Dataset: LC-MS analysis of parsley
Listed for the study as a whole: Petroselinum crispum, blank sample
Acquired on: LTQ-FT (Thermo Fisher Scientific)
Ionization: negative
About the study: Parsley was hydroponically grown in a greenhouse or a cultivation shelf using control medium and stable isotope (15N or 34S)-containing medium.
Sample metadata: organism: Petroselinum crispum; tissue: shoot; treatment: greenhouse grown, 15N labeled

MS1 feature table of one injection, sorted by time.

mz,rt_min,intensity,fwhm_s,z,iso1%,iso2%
373.1870,44.72,5.6e4,7,-,-,-
713.2606,44.72,4.8e4,21,1,34,-
511.2401,44.72,3.2e4,16,1,26,-
803.3344,44.72,2.2e4,14,1,37,-
471.1512,44.72,2.2e4,19,1,27,-
839.2977,44.72,2.2e4,14,1,36,-
619.2610,44.72,2.0e4,23,1,33,-
581.6221,44.72,1.7e4,14,-,-,-
945.4181,44.76,6.5e4,50,1,48,15
547.2037,44.76,5.2e4,16,1,20,-
771.1986,44.76,5.2e4,14,1,36,-
725.1934,44.76,4.3e4,16,1,30,-
1063.2576,44.76,2.6e4,16,1,48,-
765.3008,44.76,1.6e4,12,1,42,-
427.1614,44.76,1.6e4,14,-,-,-
383.1350,44.80,5.0e4,7,-,-,-
655.2553,44.80,4.2e4,16,1,43,-
609.2193,44.80,2.2e4,32,1,28,-
787.3601,44.80,1.9e4,16,-,-,-
783.3657,44.84,4.9e4,14,1,37,-
651.1569,44.84,2.3e4,18,1,31,-
711.3447,44.84,2.0e4,30,-,-,-
663.2870,44.84,1.7e4,18,1,36,-
975.4283,44.84,1.7e4,14,1,41,-
417.1770,44.88,6.3e4,33,1,19,-
835.3605,44.88,5.6e4,18,1,39,-
419.1928,44.88,4.2e4,20,1,17,-
1093.3627,44.88,3.4e4,16,1,63,-
549.2196,44.88,2.4e4,20,1,34,-
1351.3637,44.88,2.1e4,11,1,58,-
463.0888,44.88,2.0e4,20,-,-,-
631.2247,44.91,6.3e4,15,1,29,-
587.1987,44.91,4.7e4,18,1,26,-
877.2986,44.91,3.2e4,18,1,59,-
855.3874,44.91,3.1e4,15,1,48,-
369.1195,44.91,2.7e4,19,-,-,-
429.1770,44.91,2.1e4,18,1,22,-
747.3448,44.91,2.1e4,25,1,29,-
475.1827,44.91,1.9e4,13,-,-,-
631.1884,44.91,1.7e4,18,1,37,-
841.4072,44.95,4.7e4,15,1,38,-
737.1883,44.95,4.2e4,17,1,25,-
1203.3780,44.95,2.6e4,15,1,78,38
587.2351,44.95,2.4e4,15,1,38,-
415.1249,44.95,1.9e4,18,-,-,-
675.1612,44.95,1.8e4,16,-,-,-
463.2189,44.99,9.1e4,17,1,19,-
623.1409,44.99,4.1e4,15,1,34,-
881.4021,44.99,3.3e4,15,1,48,-
729.3916,44.99,2.5e4,36,1,34,-
581.6158,44.99,2.1e4,19,-,-,-
650.0352,44.99,1.9e4,11,-,-,-
613.9241,44.99,1.6e4,11,-,-,-
481.2295,44.99,1.6e4,20,1,31,-
683.1830,45.02,3.8e4,12,1,29,-
635.1574,45.02,1.7e4,12,-,-,-
559.1673,45.05,7.2e4,27,1,28,-
943.4021,45.05,6.2e4,19,1,48,-
963.3706,45.05,4.1e4,12,1,49,-
1179.4359,45.05,2.8e4,12,1,55,-
581.6055,45.05,2.3e4,45,-,-,-
881.3662,45.05,2.0e4,12,-,-,-
917.3669,45.05,2.0e4,12,1,40,-
927.4079,45.05,1.8e4,12,-,-,-
973.4498,45.05,1.7e4,17,-,-,-
891.4233,45.09,6.1e4,12,1,44,-
727.3028,45.09,3.0e4,24,1,41,-
1013.4812,45.09,2.0e4,10,1,40,-
371.2079,45.09,2.0e4,12,-,-,-
597.3130,45.09,2.0e4,14,1,22,-
1107.4140,45.09,1.8e4,12,1,70,-
935.4129,45.12,4.6e4,17,1,44,12
1053.5132,45.12,4.2e4,10,1,41,-
566.2459,45.12,3.4e4,12,1,57,18
465.2709,45.12,3.2e4,19,-,-,-
539.2269,45.12,3.1e4,12,-,-,-
917.4034,45.12,2.0e4,12,1,68,-
965.4236,45.12,1.8e4,15,1,47,-
650.0087,45.12,1.8e4,10,-,-,-
875.3556,45.12,1.7e4,21,1,48,-
969.5273,45.12,1.7e4,11,-,-,-
533.1670,45.12,1.6e4,14,-,-,-
589.2506,45.15,4.3e4,17,1,35,-
603.1934,45.15,2.5e4,17,1,31,-
1007.4347,45.15,2.4e4,11,1,42,-
1315.4521,45.15,1.8e4,11,1,75,-
557.1515,45.15,1.8e4,17,-,-,-
1093.5470,45.15,1.8e4,9,1,46,-
535.3129,45.15,1.7e4,37,-,-,-
371.1715,45.19,7.3e4,11,1,18,-
767.2042,45.19,4.8e4,31,1,33,-
923.2468,45.19,1.7e4,13,-,-,-
589.2899,45.23,9.1e4,15,1,22,-
665.3422,45.23,7.0e4,13,1,24,-
669.2405,45.23,4.4e4,13,1,29,-
769.3865,45.23,3.5e4,31,1,37,-
873.3399,45.23,2.9e4,13,1,33,-
833.3450,45.23,1.9e4,19,1,57,-
991.4395,45.23,1.8e4,15,1,54,-
831.3295,45.23,1.8e4,15,-,-,-
585.1827,45.27,5.3e4,15,1,32,-
415.1613,45.27,4.7e4,15,1,17,-
977.4434,45.27,4.2e4,17,1,37,-
975.4655,45.27,3.0e4,15,1,49,-
689.2297,45.27,2.0e4,8,-,-,-
583.2347,45.27,1.6e4,19,-,-,-
477.1982,45.30,3.2e4,31,1,27,-
727.3753,45.30,2.4e4,15,-,-,-
771.4022,45.30,1.9e4,15,1,37,-
661.2713,45.30,1.9e4,13,-,-,-
811.3603,45.33,4.4e4,12,1,39,-
655.2551,45.33,3.4e4,17,-,-,-
653.1513,45.33,3.1e4,23,1,48,-
813.3766,45.33,2.6e4,15,1,37,-
675.2506,45.33,2.4e4,15,-,-,-
843.4230,45.33,2.3e4,23,-,-,-
667.1517,45.33,1.9e4,15,1,32,-
547.2038,45.37,3.9e4,15,1,33,-
883.3816,45.37,3.5e4,12,1,46,-
827.2973,45.37,2.9e4,12,1,48,-
737.2388,45.37,2.1e4,12,1,28,-
780.2308,45.37,1.7e4,17,-,-,-
1247.3117,45.37,1.6e4,12,1,70,-
699.3806,45.40,9.3e4,13,1,35,-
635.1257,45.40,6.5e4,17,1,27,-
813.1873,45.40,5.6e4,17,1,54,31
781.3497,45.40,5.4e4,15,1,44,-
485.1669,45.40,4.6e4,17,1,23,-
697.1618,45.40,3.9e4,17,1,31,-
593.2819,45.44,3.3e4,41,1,36,-
763.2669,45.44,3.0e4,15,1,41,-
611.1623,45.44,2.9e4,13,1,31,-
697.2655,45.44,2.2e4,28,-,-,-
1093.3409,45.44,1.9e4,17,1,50,29
827.3552,45.47,6.5e4,15,1,46,-
567.1723,45.47,6.1e4,13,1,20,-
839.2980,45.47,3.2e4,15,1,47,-
493.2295,45.47,1.7e4,13,-,-,-
269.0460,45.47,1.7e4,23,-,-,-
515.1775,45.51,6.2e4,15,1,22,-
549.2197,45.51,4.9e4,15,1,25,-
425.1458,45.51,3.6e4,13,-,-,-
997.3205,45.51,2.7e4,13,1,52,-
919.3458,45.51,2.4e4,19,1,35,-
497.1671,45.51,1.9e4,21,-,-,-
513.2558,45.51,1.6e4,15,-,-,-
761.2517,45.55,5.9e4,17,1,35,-
1125.2946,45.55,5.1e4,10,1,46,-
947.3401,45.55,4.4e4,10,1,46,-
521.3337,45.55,3.4e4,10,-,-,-
561.1832,45.55,3.0e4,17,1,24,-
599.2562,45.55,2.6e4,12,-,-,-
781.2176,45.55,2.3e4,11,1,29,-
895.3817,45.55,1.9e4,13,1,49,-
565.3235,45.55,1.7e4,10,-,-,-
465.2711,45.58,7.1e4,13,1,17,-
953.4965,45.58,6.4e4,10,1,58,14
849.3413,45.58,5.1e4,13,1,34,-
1247.3689,45.58,4.2e4,10,1,61,23
465.1984,45.58,3.0e4,13,-,-,-
857.3094,45.58,2.8e4,10,1,48,-
883.2632,45.58,2.7e4,15,-,-,-
1243.3588,45.58,2.4e4,19,1,79,-
549.1835,45.58,2.4e4,17,-,-,-
741.2623,45.58,2.3e4,11,-,-,-
611.2198,45.58,2.2e4,10,-,-,-
819.3295,45.58,1.9e4,15,1,49,-
967.4756,45.58,1.8e4,11,-,-,-
407.1121,45.58,1.8e4,13,-,-,-
494.1525,45.58,1.6e4,8,-,-,-
807.2937,45.58,1.6e4,10,-,-,-
933.4335,45.61,5.2e4,10,1,55,-
1227.3065,45.61,5.1e4,8,1,50,-
913.2629,45.61,5.1e4,11,1,47,-
927.2782,45.61,4.5e4,8,1,42,-
847.3249,45.61,3.9e4,13,1,45,-
1295.4860,45.61,3.8e4,10,1,68,-
897.4338,45.61,3.8e4,11,1,54,-
1105.2324,45.61,2.8e4,13,1,46,-
525.1835,45.61,2.2e4,11,1,46,-
613.2356,45.61,2.1e4,13,-,-,-
327.1453,45.61,2.0e4,17,-,-,-
897.3613,45.61,2.0e4,11,-,-,-
683.2200,45.61,1.8e4,13,-,-,-
345.1560,45.64,5.2e4,19,-,-,-
995.3053,45.64,4.9e4,13,-,-,-
877.3709,45.64,4.5e4,10,-,-,-
659.1837,45.64,4.0e4,17,1,27,-
863.2925,45.64,3.0e4,13,-,-,-
863.2025,45.64,3.0e4,13,1,35,-
1065.4047,45.64,2.9e4,10,1,48,-
617.1728,45.64,2.7e4,13,-,-,-
947.4122,45.64,2.7e4,15,1,64,-
589.2509,45.64,2.5e4,19,-,-,-
935.4142,45.64,2.5e4,17,1,45,-
877.2992,45.64,2.5e4,10,-,-,-
935.3412,45.64,2.2e4,19,1,47,-
1091.3462,45.64,2.0e4,10,-,-,-
480.4546,45.64,1.9e4,19,-,-,-
991.4774,45.64,1.8e4,17,-,-,-
633.2409,45.68,6.6e4,19,1,32,-
411.0869,45.68,4.8e4,11,-,-,-
1127.3113,45.68,4.4e4,13,1,43,-
827.2626,45.68,4.4e4,15,1,42,-
1071.2865,45.68,4.3e4,15,1,67,-
1333.4653,45.68,3.7e4,15,1,77,-
413.0977,45.68,3.3e4,20,-,-,-
581.6151,45.68,2.8e4,27,-,-,-
650.0403,45.68,2.6e4,29,-,-,-
937.2846,45.68,2.5e4,13,1,52,-
690.6657,45.68,2.2e4,13,-,-,-
367.0981,45.68,2.1e4,13,-,-,-
1029.2754,45.68,2.0e4,17,1,61,-
959.3774,45.68,2.0e4,17,1,55,-
736.7096,45.68,2.0e4,33,-,-,-
1181.4881,45.68,1.8e4,10,1,39,-
1137.3536,45.68,1.7e4,13,-,-,-
1095.3223,45.68,1.7e4,10,-,-,-
325.0933,45.72,8.4e4,11,-,-,-
1045.3426,45.72,6.8e4,13,1,55,-
705.1898,45.72,6.0e4,19,1,39,-
1117.2912,45.72,5.4e4,15,1,46,-
885.3039,45.72,3.8e4,15,1,51,-
552.5239,45.72,3.6e4,18,-,-,-
526.2260,45.72,2.4e4,24,-,-,-
613.9265,45.72,2.2e4,40,-,-,-
1087.3176,45.72,2.2e4,13,-,-,-
1005.4573,45.72,2.0e4,22,-,-,-
921.2447,45.72,1.9e4,13,-,-,-
615.1938,45.76,9.0e4,19,1,31,-
469.1273,45.76,8.7e4,18,-,-,-
1223.2975,45.76,7.7e4,13,1,47,21
1103.3842,45.76,7.5e4,13,1,54,13
581.6037,45.76,5.9e4,49,-,-,-
1235.2983,45.76,5.8e4,15,1,81,28
526.2135,45.76,5.4e4,24,-,-,-
469.1244,45.76,5.0e4,20,-,-,-
651.1576,45.76,4.9e4,17,1,33,-
1129.3271,45.76,4.7e4,13,1,34,-
613.9155,45.76,4.5e4,20,-,-,-
480.4570,45.76,3.9e4,49,-,-,-
690.6529,45.76,3.7e4,36,-,-,-
824.1741,45.76,3.5e4,15,1,32,-
176.2524,45.76,2.9e4,11,-,-,-
1097.3012,45.76,2.9e4,15,1,59,-
480.4623,45.76,2.7e4,35,-,-,-
902.2710,45.76,2.3e4,15,-,-,-
1175.3337,45.79,6.9e4,15,1,63,26
1281.3399,45.79,6.8e4,13,1,49,-
1371.4470,45.79,5.9e4,13,1,67,39
736.6956,45.79,3.9e4,53,-,-,-
1105.0301,45.79,3.3e4,42,-,-,-
881.2672,45.79,3.3e4,18,1,51,-
759.2066,45.79,3.0e4,18,-,-,-
881.2785,45.79,2.5e4,18,1,36,-
789.3145,45.79,2.3e4,30,-,-,-
409.2778,45.79,2.3e4,20,-,-,-
502.2947,45.79,1.9e4,51,-,-,-
367.1092,45.79,1.9e4,17,-,-,-
411.1002,45.79,1.7e4,19,-,-,-
621.1471,45.83,7.7e4,15,1,25,-
1409.4256,45.83,7.1e4,11,1,62,32
881.1913,45.83,6.4e4,15,-,-,-
581.5956,45.83,5.0e4,24,-,-,-
650.0183,45.83,4.4e4,34,-,-,-
613.9054,45.83,3.6e4,24,-,-,-
736.6832,45.83,3.3e4,38,-,-,-
690.6428,45.83,3.1e4,40,-,-,-
1079.3580,45.83,2.9e4,11,-,-,-
1105.0119,45.83,2.7e4,17,-,-,-
850.0155,45.83,2.6e4,37,-,-,-
187.8615,45.83,2.4e4,9,-,-,-
347.1039,45.83,2.1e4,15,-,-,-
817.2604,45.86,5.7e4,6,-,-,-
933.3614,45.86,5.4e4,13,1,59,-
1229.2880,45.86,3.9e4,6,1,60,-
1137.4017,45.86,3.7e4,11,1,65,-
369.1097,45.86,2.6e4,20,-,-,-
667.2561,45.86,2.5e4,13,1,46,-
850.0288,45.86,2.5e4,26,-,-,-
469.1151,45.86,2.3e4,13,-,-,-
469.1485,45.86,2.1e4,20,-,-,-
920.8554,45.86,2.1e4,34,-,-,-
1004.5655,45.86,2.0e4,53,-,-,-
347.1174,45.86,1.9e4,18,-,-,-
1227.7983,45.86,1.8e4,28,-,-,-
1445.3877,45.90,8.5e4,9,1,86,-
875.3194,45.90,5.6e4,13,1,44,-
480.4494,45.90,3.1e4,13,-,-,-
1388.3498,45.90,2.4e4,7,-,-,-
407.1355,45.90,1.9e4,18,-,-,-
798.2123,45.94,8.3e4,7,2,70,-
973.3922,45.94,4.5e4,11,1,57,-
509.2247,45.94,4.2e4,13,-,-,-
1287.3406,45.94,3.8e4,7,-,-,-
915.3522,45.94,3.3e4,13,1,47,-
981.3258,45.98,6.2e4,47,1,60,23
1472.7196,45.98,5.4e4,10,-,-,-
1472.3837,45.98,4.8e4,7,1,58,-
549.2556,45.98,4.5e4,14,-,-,-
581.5861,45.98,4.2e4,20,-,-,-
1473.0551,45.98,4.2e4,10,-,-,-
613.8938,45.98,3.6e4,7,-,-,-
1453.7065,45.98,3.1e4,17,-,-,-
552.5087,45.98,2.8e4,16,-,-,-
1454.0419,45.98,2.7e4,23,-,-,-
503.2504,45.98,2.5e4,16,-,-,-
1017.2898,45.98,2.0e4,17,-,-,-
442.0102,45.98,2.0e4,20,-,-,-
526.1905,45.98,1.8e4,10,-,-,-
1335.8494,45.98,1.8e4,23,-,-,-
409.2711,45.98,1.7e4,32,-,-,-
1453.3726,46.01,3.2e4,21,-,-,-
564.1325,46.01,3.1e4,12,-,-,-
1130.2959,46.10,8.0e4,28,1,21,-
995.2666,46.10,3.4e4,19,1,70,-
1169.3353,46.10,3.4e4,19,1,59,-
1453.0384,46.10,3.0e4,23,-,-,-
552.5187,46.10,2.8e4,44,-,-,-
605.1881,46.10,2.8e4,17,-,-,-
442.0165,46.10,1.9e4,40,-,-,-
863.3194,46.14,9.0e4,17,1,39,12
599.1175,46.14,3.5e4,30,1,30,46
1061.2984,46.14,2.6e4,25,2,133,-
1315.3389,46.14,2.6e4,21,3,198,-
1460.0615,46.14,2.0e4,14,-,-,-
609.1310,46.14,1.8e4,14,-,-,-
1343.3712,46.18,5.8e4,19,2,99,-
899.2828,46.18,4.9e4,21,-,-,-
627.1328,46.18,4.9e4,28,1,29,-
626.1361,46.18,4.4e4,25,-,-,-
931.2514,46.18,2.2e4,21,1,46,-
1460.3935,46.18,2.2e4,19,-,-,-
755.2040,46.18,2.1e4,32,1,33,-
868.2166,46.18,1.9e4,25,1,87,-
1459.7264,46.18,1.7e4,19,1,106,-
1062.8012,46.18,1.6e4,16,-,-,-
847.2204,46.21,3.8e4,25,-,-,-
1233.3884,46.21,3.5e4,18,-,-,-
1163.2645,46.21,2.0e4,21,1,53,-
442.0213,46.21,1.9e4,27,-,-,-
1316.3410,46.25,4.0e4,25,-,-,-
1053.3458,46.25,3.4e4,29,-,-,-
1316.6752,46.25,3.2e4,21,-,-,-
895.3812,46.25,2.7e4,18,-,-,-
911.2518,46.25,2.4e4,15,1,64,-
789.3037,46.25,1.8e4,49,-,-,-
1410.2569,46.25,1.8e4,18,-,-,-
1265.3237,46.25,1.7e4,32,-,-,-
463.2189,46.29,8.8e4,13,1,25,-
841.4077,46.29,5.2e4,13,1,39,-
269.0459,46.29,4.7e4,34,-,-,-
697.1621,46.29,2.8e4,36,-,-,-
875.3189,46.29,2.7e4,13,-,-,-
900.2862,46.29,2.4e4,23,-,-,-
1077.3288,46.29,1.9e4,15,2,107,-
465.2345,46.29,1.6e4,13,-,-,-
526.2153,46.32,5.0e4,27,-,-,-
650.0292,46.32,4.6e4,34,-,-,-
1073.3733,46.32,4.3e4,13,1,56,-
552.5284,46.32,3.0e4,32,-,-,-
1027.3670,46.32,2.8e4,11,1,66,-
567.3389,46.32,2.7e4,15,-,-,-
975.4662,46.32,2.4e4,15,1,53,-
511.2400,46.32,2.2e4,15,-,-,-
850.0337,46.32,2.2e4,11,-,-,-
631.1516,46.32,2.1e4,15,-,-,-
1217.3556,46.32,2.0e4,15,1,66,-
1234.3917,46.32,2.0e4,25,-,-,-
1017.3458,46.32,1.8e4,13,-,-,-
653.2083,46.32,1.7e4,13,-,-,-
381.0563,46.32,1.6e4,58,-,-,-
609.1324,46.36,3.0e4,24,1,25,-
480.4658,46.36,3.0e4,13,-,-,-
442.0285,46.36,1.9e4,31,-,-,-
868.7204,46.36,1.9e4,20,-,-,-
409.2851,46.36,1.8e4,19,-,-,-
1054.3501,46.36,1.8e4,29,-,-,-
920.8663,46.36,1.6e4,11,-,-,-
859.2310,46.40,4.3e4,17,1,42,-
979.3101,46.40,3.7e4,22,1,55,-
526.2264,46.40,3.6e4,13,-,-,-
893.3301,46.40,2.7e4,13,-,-,-
1171.3530,46.40,2.7e4,15,1,56,-
713.2610,46.40,2.2e4,17,-,-,-
905.2732,46.40,1.8e4,9,-,-,-
563.2120,46.40,1.7e4,13,-,-,-
1051.3316,46.43,6.7e4,13,1,49,-
695.3496,46.43,6.4e4,17,1,34,-
1173.3677,46.43,4.5e4,13,1,66,-
1341.3570,46.43,3.7e4,13,2,157,-
341.1246,46.43,3.5e4,13,-,-,-
1059.2813,46.43,3.5e4,13,2,131,-
269.0461,46.43,2.9e4,17,-,-,-
839.2257,46.43,2.8e4,17,1,47,-
690.6434,46.43,2.6e4,15,-,-,-
679.1522,46.43,2.5e4,17,1,35,-
723.1410,46.43,2.5e4,15,-,-,-
891.3500,46.43,2.4e4,13,1,47,-
917.3319,46.43,1.7e4,13,-,-,-
